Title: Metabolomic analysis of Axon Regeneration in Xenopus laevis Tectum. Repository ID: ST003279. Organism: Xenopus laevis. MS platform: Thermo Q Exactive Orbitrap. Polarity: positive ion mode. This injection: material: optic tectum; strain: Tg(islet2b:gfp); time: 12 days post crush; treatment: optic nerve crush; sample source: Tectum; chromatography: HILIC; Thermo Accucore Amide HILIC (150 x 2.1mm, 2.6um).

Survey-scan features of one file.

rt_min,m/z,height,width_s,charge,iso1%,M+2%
14.84,405.0522,1.4e5,5,-,-,-
14.84,476.3053,1.4e5,4,-,-,-
14.84,143.1176,1.4e5,5,-,-,-
14.84,271.1508,1.4e5,7,-,-,-
14.84,233.0779,1.4e5,6,-,-,-
14.84,272.2940,1.4e5,5,-,-,-
14.84,90.9769,1.4e5,10,-,-,-
14.84,270.3148,1.4e5,5,-,-,-
14.84,310.2730,1.4e5,4,-,-,-
14.84,200.2004,1.4e5,5,-,-,-
14.84,130.1224,1.4e5,5,-,-,-
14.84,186.1848,1.3e5,7,-,-,-
14.84,121.0162,1.3e5,4,-,-,-
14.84,214.2161,1.3e5,6,-,-,-
14.84,169.1331,1.3e5,4,-,-,-
14.84,176.1430,1.2e5,4,-,-,-
14.84,294.9381,1.2e5,3,-,-,-
14.84,356.3147,1.2e5,4,-,-,-
14.84,425.2860,1.1e5,5,-,-,-
14.84,115.1230,1.1e5,4,-,-,-
14.84,388.3926,1.1e5,5,-,-,-
14.84,178.1222,1.1e5,7,-,-,-
14.84,444.3304,1.1e5,5,-,-,-
14.84,242.9248,1.1e5,5,-,-,-
14.84,208.1327,1.1e5,5,-,-,-
14.84,184.1117,1.1e5,6,-,-,-
14.84,368.4240,1.1e5,5,-,-,-
14.84,156.0418,1.0e5,6,-,-,-
14.84,242.2471,1.0e5,7,-,-,-
14.84,380.2125,1.0e5,7,-,-,-
14.84,316.3201,9.7e4,4,-,-,-
14.84,197.1643,8.9e4,12,-,-,-
14.84,326.2527,8.8e4,4,-,-,-
14.84,243.1827,8.3e4,7,-,-,-
14.84,196.1439,8.2e4,12,-,-,-
14.84,148.9931,8.1e4,5,-,-,-
14.84,173.0780,8.1e4,7,-,-,-
14.84,165.1383,7.7e4,6,-,-,-
14.84,87.7040,7.6e4,6,-,-,-
14.84,151.1226,7.6e4,3,-,-,-
